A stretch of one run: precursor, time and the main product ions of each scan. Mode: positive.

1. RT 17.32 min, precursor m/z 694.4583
<Mz>676.823 677.577 675.693 553.517 658.673 184.028 514.542</Mz>
<I>1.00 0.67 0.16 0.14 0.10 0.04 0.03</I>

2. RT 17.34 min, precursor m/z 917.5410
<Mz>899.627 639.356 889.682 551.341 638.699 621.311</Mz>
<I>1.00 0.96 0.17 0.08 0.06 0.04</I>

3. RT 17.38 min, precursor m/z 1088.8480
<Mz>1070.948 1052.929</Mz>
<I>1.00 0.57</I>

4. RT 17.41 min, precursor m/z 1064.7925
<Mz>609.394 507.415 592.503 620.497 410.400 296.197 591.389 438.391 314.207 173.128 201.124 478.301 525.422 496.311 627.408 397.244 310.211 427.292 379.233 581.398 638.510 510.329</Mz>
<I>1.00 0.85 0.58 0.44 0.42 0.39 0.38 0.32 0.29 0.28 0.25 0.25 0.23 0.23 0.22 0.22 0.19 0.19 0.19 0.18 0.17 0.16</I>

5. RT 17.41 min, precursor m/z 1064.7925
<Mz>627.481 609.456 1046.908 933.867 558.512 915.824 591.532</Mz>
<I>1.00 0.42 0.31 0.07 0.07 0.04 0.04</I>

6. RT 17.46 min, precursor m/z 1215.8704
<Mz>1197.923 998.939 997.899 773.691 1139.833 1157.874 871.878 1179.947 1147.964 1127.828 1134.041 937.453 999.701 869.829 1183.327 1171.860 936.572 1071.223 1116.943 1055.955 785.607 903.686</Mz>
<I>1.00 0.17 0.15 0.13 0.10 0.08 0.07 0.07 0.06 0.06 0.05 0.05 0.05 0.05 0.04 0.04 0.04 0.04 0.04 0.04 0.04 0.03</I>

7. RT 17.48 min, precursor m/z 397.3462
<Mz>109.065 97.064 95.085 313.252 109.101 121.065 379.336 97.101 123.117 299.236 161.132 135.117 111.117 137.132 147.117 123.080 149.132 341.342 271.206 177.127 295.242 163.148</Mz>
<I>1.00 0.87 0.27 0.27 0.25 0.25 0.23 0.21 0.18 0.15 0.11 0.11 0.10 0.10 0.10 0.09 0.09 0.09 0.09 0.09 0.08 0.07</I>

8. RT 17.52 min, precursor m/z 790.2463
<Mz>132.102 184.073 772.484 652.655 488.183 96.953 573.083 199.195 350.027 310.205 449.141 217.117 341.985 380.990 304.161</Mz>
<I>1.00 0.77 0.07 0.06 0.05 0.05 0.05 0.05 0.05 0.05 0.05 0.05 0.04 0.04 0.04</I>

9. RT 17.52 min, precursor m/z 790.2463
<Mz>772.702 741.122 771.768 503.133 429.048 755.048 445.183 280.978 355.063 371.098 519.190 773.675 753.758 341.139 755.825 633.601 758.745 512.409 731.620 649.598 184.064 734.721</Mz>
<I>1.00 0.53 0.51 0.50 0.32 0.27 0.17 0.17 0.15 0.13 0.12 0.10 0.07 0.06 0.05 0.05 0.04 0.04 0.04 0.04 0.04 0.04</I>

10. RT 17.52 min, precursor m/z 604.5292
<Mz>586.592 585.555 587.501 265.203 568.593 576.581 471.475 536.416 266.218 548.509 279.313</Mz>
<I>1.00 0.34 0.16 0.12 0.07 0.04 0.04 0.04 0.04 0.03 0.03</I>

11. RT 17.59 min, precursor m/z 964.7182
<Mz>567.582 566.575 565.562 946.816 945.948 947.825 757.645 549.582 548.587 756.836 686.349 932.601 685.340 531.583 547.619 755.970 381.284 530.656 928.839 850.850 382.144</Mz>
<I>1.00 0.98 0.51 0.40 0.15 0.15 0.11 0.09 0.09 0.07 0.07 0.07 0.06 0.06 0.05 0.04 0.04 0.04 0.03 0.03 0.03</I>

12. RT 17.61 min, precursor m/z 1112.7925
<Mz>661.461 643.501 1094.903 675.492 592.466 947.828 625.471 657.577</Mz>
<I>1.00 0.42 0.21 0.08 0.05 0.04 0.03 0.03</I>

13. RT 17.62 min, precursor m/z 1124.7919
<Mz>661.473 643.443 1106.889 625.472 592.520 959.917 647.605</Mz>
<I>1.00 0.51 0.26 0.05 0.05 0.04 0.03</I>

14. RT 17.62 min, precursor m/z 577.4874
<Mz>367.269 559.561 558.575 211.209 265.268 327.327 157.025 366.329 560.480 541.587 251.277 503.567 311.261 139.066</Mz>
<I>1.00 0.53 0.23 0.14 0.11 0.08 0.07 0.07 0.06 0.05 0.05 0.04 0.03 0.03</I>

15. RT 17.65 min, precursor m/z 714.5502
<Mz>184.073 104.107 696.648 452.314 168.078 695.641 678.608 490.329</Mz>
<I>1.00 0.20 0.05 0.04 0.04 0.04 0.03 0.03</I>

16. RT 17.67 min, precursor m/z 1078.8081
<Mz>627.486 1060.913 609.499 947.860 1042.929 591.571 1061.937</Mz>
<I>1.00 0.40 0.20 0.06 0.04 0.03 0.03</I>

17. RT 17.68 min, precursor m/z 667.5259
<Mz>649.680 513.509 269.258 593.523 648.800 495.576 379.392 285.241 303.287 211.049 439.334 457.318 397.394 631.658 267.260 351.288 365.255 410.439 154.985 337.402 401.385 323.244</Mz>
<I>1.00 0.62 0.48 0.47 0.46 0.24 0.22 0.17 0.16 0.13 0.13 0.11 0.11 0.09 0.09 0.08 0.07 0.06 0.05 0.05 0.05 0.04</I>

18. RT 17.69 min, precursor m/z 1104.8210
<Mz>627.561 1086.902 1047.028 609.525 1068.989 1060.861 973.972 1072.765 1018.956 641.459 542.406</Mz>
<I>1.00 0.62 0.42 0.23 0.07 0.06 0.04 0.04 0.03 0.03 0.03</I>

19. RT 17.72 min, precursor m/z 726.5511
<Mz>708.703 585.677 707.727 690.709 546.564 584.644 567.590 683.600 709.695 471.473 691.778 489.540</Mz>
<I>1.00 0.47 0.30 0.13 0.09 0.09 0.07 0.06 0.06 0.04 0.04 0.03</I>

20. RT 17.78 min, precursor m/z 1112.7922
<Mz>661.444 643.449 1094.885 675.547 647.446 625.430 657.542 592.495 629.431 947.863</Mz>
<I>1.00 0.46 0.29 0.19 0.13 0.08 0.08 0.06 0.06 0.03</I>

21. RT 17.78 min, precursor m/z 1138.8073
<Mz>661.456 643.440 1120.945 675.459 657.482 625.473 592.357 1080.979 973.832</Mz>
<I>1.00 0.47 0.25 0.20 0.10 0.07 0.04 0.04 0.04</I>

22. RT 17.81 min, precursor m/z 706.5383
<Mz>184.000 689.556 688.808 565.525 687.826</Mz>
<I>1.00 0.50 0.25 0.15 0.08</I>

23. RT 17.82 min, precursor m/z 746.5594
<Mz>184.024 184.987 728.743 186.024 727.703</Mz>
<I>1.00 0.26 0.12 0.10 0.06</I>

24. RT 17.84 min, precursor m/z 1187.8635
<Mz>1169.972 1155.877 1129.896 406.267 1055.725 657.623 703.599 1134.222 647.496 731.693 663.849 1015.802 1101.810 521.392 1142.078 446.437 691.462 1002.411 644.826 959.735 821.518 507.514</Mz>
<I>1.00 0.33 0.22 0.16 0.15 0.14 0.14 0.14 0.14 0.14 0.14 0.12 0.12 0.12 0.11 0.11 0.10 0.10 0.10 0.10 0.10 0.09</I>

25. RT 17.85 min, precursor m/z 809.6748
<Mz>184.073 185.077 186.078 255.231 227.201 256.236 791.624 525.319 95.086 165.091 294.357 653.261 274.293 470.307 719.326 277.059 212.170 621.325 243.260</Mz>
<I>1.00 0.27 0.22 0.09 0.08 0.07 0.06 0.06 0.05 0.04 0.04 0.04 0.04 0.03 0.03 0.03 0.03 0.03 0.03</I>

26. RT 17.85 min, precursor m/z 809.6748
<Mz>791.734 696.699 728.731 773.798 707.732 792.604 751.511 777.692 184.133 749.823 335.338 550.361 760.789</Mz>
<I>1.00 0.69 0.14 0.10 0.09 0.07 0.06 0.05 0.04 0.03 0.03 0.03 0.03</I>

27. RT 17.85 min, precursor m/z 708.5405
<Mz>184.073 276.268 185.077 252.232 510.465 482.470 498.466 348.289 186.077 528.475 294.278 259.241 472.362 512.481 318.278</Mz>
<I>1.00 0.58 0.23 0.21 0.18 0.10 0.08 0.08 0.08 0.07 0.07 0.06 0.04 0.04 0.03</I>

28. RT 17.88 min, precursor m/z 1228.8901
<Mz>1212.004 729.756 1085.073 1184.137 1186.120 918.996 728.674 1013.924 1155.791 1104.166 968.648 1149.887 802.602 683.781 1162.370 807.631 765.887 1092.903 880.895 786.540 761.880 1175.887</Mz>
<I>1.00 0.41 0.31 0.30 0.28 0.24 0.23 0.21 0.21 0.20 0.20 0.19 0.19 0.18 0.18 0.18 0.17 0.16 0.16 0.15 0.14 0.14</I>

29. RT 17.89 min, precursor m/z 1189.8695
<Mz>1171.960 1157.818 1153.891 1172.955 893.865 1136.207 1129.995 987.694 496.348 993.381 1057.808 967.864 481.343 827.477 609.458 1126.014 1080.150 961.891 1128.018 989.562 398.197 1121.888</Mz>
<I>1.00 0.23 0.20 0.14 0.13 0.12 0.11 0.10 0.09 0.07 0.07 0.07 0.07 0.06 0.06 0.06 0.06 0.06 0.06 0.06 0.05 0.05</I>

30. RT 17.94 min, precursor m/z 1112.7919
<Mz>661.466 643.461 1094.973 647.557 629.559 947.824 592.493 625.461 662.196 675.622</Mz>
<I>1.00 0.56 0.39 0.21 0.10 0.08 0.08 0.07 0.05 0.05</I>

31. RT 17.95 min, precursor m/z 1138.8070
<Mz>661.443 643.430 1121.088 625.536 1080.925 973.975 675.510 1120.479 592.457 679.380</Mz>
<I>1.00 0.52 0.26 0.08 0.07 0.05 0.05 0.03 0.03 0.03</I>

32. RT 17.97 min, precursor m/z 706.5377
<Mz>184.058 689.618 688.889 687.738</Mz>
<I>1.00 0.31 0.15 0.04</I>

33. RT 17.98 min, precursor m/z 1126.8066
<Mz>661.477 643.569 1109.062 1090.955 961.809 657.632 675.438 1108.328</Mz>
<I>1.00 0.23 0.19 0.05 0.03 0.03 0.03 0.03</I>

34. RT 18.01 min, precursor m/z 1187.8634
<Mz>1170.058 1129.969 663.664 662.479 643.575 1156.208 1128.040 1160.873 756.004 748.000 909.840 661.697 713.917 1119.962 811.257 904.842 693.231 982.258 289.265 1152.627 929.092 1121.907</Mz>
<I>1.00 0.45 0.37 0.25 0.17 0.13 0.12 0.11 0.11 0.10 0.10 0.09 0.08 0.08 0.08 0.08 0.08 0.07 0.07 0.07 0.07 0.07</I>

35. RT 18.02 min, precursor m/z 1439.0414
<Mz>1263.193 1264.169</Mz>
<I>1.00 0.68</I>

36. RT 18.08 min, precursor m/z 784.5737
<Mz>183.984 184.992 186.011 766.653</Mz>
<I>1.00 0.27 0.09 0.09</I>

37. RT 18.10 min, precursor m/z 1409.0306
<Mz>1233.195 1234.177</Mz>
<I>1.00 0.61</I>

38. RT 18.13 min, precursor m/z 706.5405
<Mz>689.558 184.006 688.871 687.811 429.434 551.664 690.243</Mz>
<I>1.00 0.81 0.25 0.07 0.06 0.04 0.03</I>

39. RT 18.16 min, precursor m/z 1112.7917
<Mz>661.400 643.438 1094.841 625.441 947.836 662.024 592.411</Mz>
<I>1.00 0.48 0.20 0.06 0.04 0.04 0.03</I>

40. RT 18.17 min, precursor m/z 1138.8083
<Mz>661.477 643.469 1120.949 675.509 625.451 592.511 657.583 973.873</Mz>
<I>1.00 0.52 0.22 0.08 0.06 0.06 0.04 0.04</I>

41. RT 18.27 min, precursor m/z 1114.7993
<Mz>662.438 663.437 1096.877 644.485 661.405 645.432 643.466 949.895 626.442 1046.763 1001.911 931.820 1078.957 983.844 593.542</Mz>
<I>1.00 0.65 0.59 0.45 0.36 0.31 0.22 0.06 0.05 0.05 0.05 0.04 0.04 0.04 0.03</I>

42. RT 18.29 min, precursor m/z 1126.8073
<Mz>661.467 643.438 1108.926 675.485 657.463 592.509 625.458 961.818</Mz>
<I>1.00 0.57 0.25 0.18 0.07 0.06 0.06 0.04</I>

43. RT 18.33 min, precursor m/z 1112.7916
<Mz>661.384 643.389 1094.795 625.420 947.843 592.439 647.358</Mz>
<I>1.00 0.51 0.23 0.06 0.05 0.04 0.03</I>

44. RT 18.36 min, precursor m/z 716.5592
<Mz>561.533 184.022 698.691 554.589 697.683 575.660 680.736</Mz>
<I>1.00 0.91 0.50 0.24 0.13 0.07 0.07</I>

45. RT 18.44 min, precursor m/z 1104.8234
<Mz>547.449 632.533 609.394 591.403 314.210 296.198 478.423 450.432 427.287 516.476 627.402 771.050 1069.804 216.831 606.200 374.292 98.920</Mz>
<I>1.00 0.85 0.69 0.49 0.39 0.36 0.35 0.34 0.32 0.29 0.29 0.28 0.26 0.24 0.24 0.23 0.21</I>

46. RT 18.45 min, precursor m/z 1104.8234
<Mz>627.487 609.445 1087.013 591.519 973.856 558.442 955.930</Mz>
<I>1.00 0.44 0.23 0.07 0.06 0.05 0.04</I>

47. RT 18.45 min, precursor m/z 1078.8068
<Mz>609.396 521.430 606.520 591.386 296.196 424.415 634.515 496.313 201.123 397.244 314.207 452.410 627.407 581.402 173.128 539.440 183.112 478.300 588.511 427.289 652.522 409.280</Mz>
<I>1.00 0.70 0.56 0.42 0.34 0.32 0.31 0.30 0.29 0.26 0.26 0.26 0.25 0.22 0.18 0.18 0.18 0.17 0.16 0.15 0.14 0.14</I>

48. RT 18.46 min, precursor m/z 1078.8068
<Mz>627.476 609.500 1060.913 591.528 947.938 558.477 645.513 929.916</Mz>
<I>1.00 0.47 0.27 0.06 0.06 0.05 0.03 0.03</I>

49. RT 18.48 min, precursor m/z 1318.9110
<Mz>1301.093 1283.036 1242.706 1088.125 1001.959 959.703 1033.950 905.896 1020.099 636.071 1269.142 621.536 974.791 1073.850 1133.282 1016.101 1287.167 1158.080 902.701 1299.822 928.694 703.740</Mz>
<I>1.00 0.49 0.39 0.33 0.29 0.29 0.28 0.27 0.26 0.23 0.22 0.22 0.21 0.19 0.19 0.19 0.18 0.18 0.18 0.18 0.17 0.17</I>

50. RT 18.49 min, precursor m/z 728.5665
<Mz>184.073 587.521 569.512 551.502 302.284 303.287 363.308</Mz>
<I>1.00 0.15 0.14 0.07 0.05 0.04 0.04</I>

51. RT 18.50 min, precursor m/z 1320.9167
<Mz>1303.196 1285.035 1302.179 727.636 1266.964 1064.032 793.785 1277.157 1084.200 1261.311 1164.861 695.638 1202.021 1037.043 1220.987 1260.301 1286.247 1011.758 1196.780 1288.999 1249.312 1160.214</Mz>
<I>1.00 0.42 0.25 0.22 0.21 0.19 0.18 0.15 0.14 0.12 0.11 0.10 0.10 0.10 0.10 0.10 0.10 0.10 0.09 0.09 0.09 0.09</I>

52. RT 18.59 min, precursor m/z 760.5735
<Mz>183.963 184.985 742.728 185.973 741.890 702.641</Mz>
<I>1.00 0.29 0.18 0.11 0.07 0.05</I>

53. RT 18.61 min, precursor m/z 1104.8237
<Mz>627.474 609.448 1086.928 558.479 973.921 591.585</Mz>
<I>1.00 0.45 0.25 0.05 0.04 0.04</I>

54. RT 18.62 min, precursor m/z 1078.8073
<Mz>627.432 609.444 1060.842 591.505 947.777 558.424 1061.694 628.524</Mz>
<I>1.00 0.49 0.35 0.07 0.06 0.06 0.04 0.04</I>

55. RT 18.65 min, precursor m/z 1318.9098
<Mz>1301.207 790.382 1162.723 961.747 920.749 1180.134 483.443 1317.111 768.552 799.716 745.714 677.784 305.318 796.046 667.904 653.957 1073.049 967.849 1006.635 1251.333 723.933 1303.341</Mz>
<I>1.00 0.61 0.34 0.34 0.30 0.29 0.29 0.26 0.24 0.24 0.22 0.21 0.21 0.20 0.20 0.18 0.18 0.16 0.15 0.15 0.15 0.14</I>

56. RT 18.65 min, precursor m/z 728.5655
<Mz>184.073 587.521 569.509 104.107 168.078 551.498</Mz>
<I>1.00 0.07 0.07 0.05 0.05 0.04</I>

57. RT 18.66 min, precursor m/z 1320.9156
<Mz>1303.008 981.005 1077.148 1285.088 1167.841 967.879 1277.059 654.842 653.517 756.083 1251.725 639.542 1099.901 895.834 724.339 916.138 680.857 996.716 1284.345 732.763 1160.382 592.501</Mz>
<I>1.00 0.20 0.20 0.17 0.16 0.14 0.14 0.13 0.11 0.10 0.10 0.09 0.09 0.09 0.09 0.08 0.08 0.08 0.08 0.08 0.08 0.08</I>

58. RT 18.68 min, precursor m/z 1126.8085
<Mz>661.452 643.438 1108.916 625.453 592.436 961.888 675.489</Mz>
<I>1.00 0.50 0.21 0.07 0.04 0.04 0.03</I>

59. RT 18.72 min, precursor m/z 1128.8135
<Mz>662.508 663.500 1110.926 661.483 644.485 645.458 643.487 676.466 626.487 677.478 963.867 593.479 659.628 658.439 625.500 675.468 627.577 657.580 1060.677 592.412</Mz>
<I>1.00 0.70 0.51 0.46 0.42 0.38 0.23 0.09 0.08 0.07 0.07 0.05 0.05 0.05 0.04 0.04 0.03 0.03 0.03 0.03</I>

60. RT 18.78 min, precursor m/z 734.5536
<Mz>184.073 276.268 536.482 278.247 185.077 508.488 524.482 259.242 554.492 294.279 374.305 692.638 274.253 98.060 556.508 472.362 186.078 538.497 691.635 356.295 498.378 135.117</Mz>
<I>1.00 0.89 0.23 0.18 0.17 0.12 0.11 0.11 0.11 0.10 0.09 0.08 0.07 0.05 0.05 0.05 0.05 0.05 0.05 0.04 0.04 0.04</I>

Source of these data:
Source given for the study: soil microbial community
Acquired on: LTQ Orbitrap Velos Pro
Preparation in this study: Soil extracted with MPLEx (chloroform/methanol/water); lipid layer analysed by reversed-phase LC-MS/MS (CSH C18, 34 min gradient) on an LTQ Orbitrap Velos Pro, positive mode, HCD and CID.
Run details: method: LC-MS/MS positive mode, reversed-phase lipidomics; material: arid grassland soil; time: 10 min after wet-up; treatment: rewetting with water to 19% gravimetric water
Study: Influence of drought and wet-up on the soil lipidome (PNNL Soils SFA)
